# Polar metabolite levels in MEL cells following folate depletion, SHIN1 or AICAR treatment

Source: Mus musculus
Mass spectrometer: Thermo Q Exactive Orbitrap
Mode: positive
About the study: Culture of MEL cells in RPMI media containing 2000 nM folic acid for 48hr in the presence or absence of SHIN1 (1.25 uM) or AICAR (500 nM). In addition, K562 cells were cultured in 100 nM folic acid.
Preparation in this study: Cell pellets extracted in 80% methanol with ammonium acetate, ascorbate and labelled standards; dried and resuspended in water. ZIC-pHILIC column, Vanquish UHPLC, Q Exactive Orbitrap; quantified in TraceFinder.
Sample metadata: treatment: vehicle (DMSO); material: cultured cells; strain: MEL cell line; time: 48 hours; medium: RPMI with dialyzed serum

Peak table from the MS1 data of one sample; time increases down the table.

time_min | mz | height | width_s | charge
5.59 | 222.028 | 2.8e5 | 17 | -
5.59 | 155.093 | 2.8e5 | 20 | -
5.59 | 459.194 | 2.2e5 | 20 | -
5.59 | 330.080 | 1.5e6 | 29 | -
5.61 | 155.045 | 1.2e6 | 16 | -
5.61 | 137.035 | 8.3e5 | 16 | -
5.61 | 109.040 | 3.0e5 | 17 | -
5.61 | 221.092 | 2.2e5 | 19 | -
5.64 | 230.114 | 1.5e6 | 17 | -
5.64 | 236.077 | 2.5e5 | 53 | -
5.66 | 259.103 | 6.4e5 | 13 | 1
5.66 | 281.135 | 6.4e5 | 51 | 1
5.66 | 164.092 | 5.1e5 | 16 | -
5.66 | 146.081 | 5.1e5 | 16 | -
5.66 | 378.187 | 5.4e5 | 17 | 1
5.66 | 385.205 | 4.0e5 | 14 | -
5.68 | 408.114 | 7.5e5 | 29 | 1
5.68 | 291.119 | 3.9e5 | 20 | 1
5.71 | 214.069 | 7.1e5 | 13 | -
5.71 | 146.045 | 6.3e5 | 14 | -
5.71 | 216.098 | 2.6e5 | 22 | -
5.73 | 338.342 | 1.9e6 | 145 | 1
5.73 | 275.124 | 1.6e6 | 26 | 1
5.73 | 211.072 | 1.2e6 | 17 | -
5.73 | 276.196 | 6.7e5 | 107 | -
5.73 | 289.103 | 5.5e5 | 25 | 1
5.73 | 269.075 | 5.3e5 | 14 | -
5.73 | 114.055 | 3.8e5 | 78 | -
5.76 | 233.113 | 1.8e6 | 25 | 1
5.76 | 288.119 | 2.7e5 | 30 | 1
5.78 | 190.071 | 7.5e5 | 29 | -
5.78 | 76.076 | 2.9e5 | 14 | -
5.78 | 199.181 | 2.8e5 | 63 | -
5.80 | 144.077 | 4.7e5 | 17 | -
5.80 | 197.045 | 2.5e5 | 17 | -
5.83 | 103.050 | 9.2e5 | 14 | -
5.83 | 112.051 | 9.1e5 | 14 | -
5.83 | 232.082 | 6.4e5 | 26 | -
5.83 | 194.085 | 4.8e5 | 107 | -
5.83 | 272.075 | 3.6e5 | 36 | -
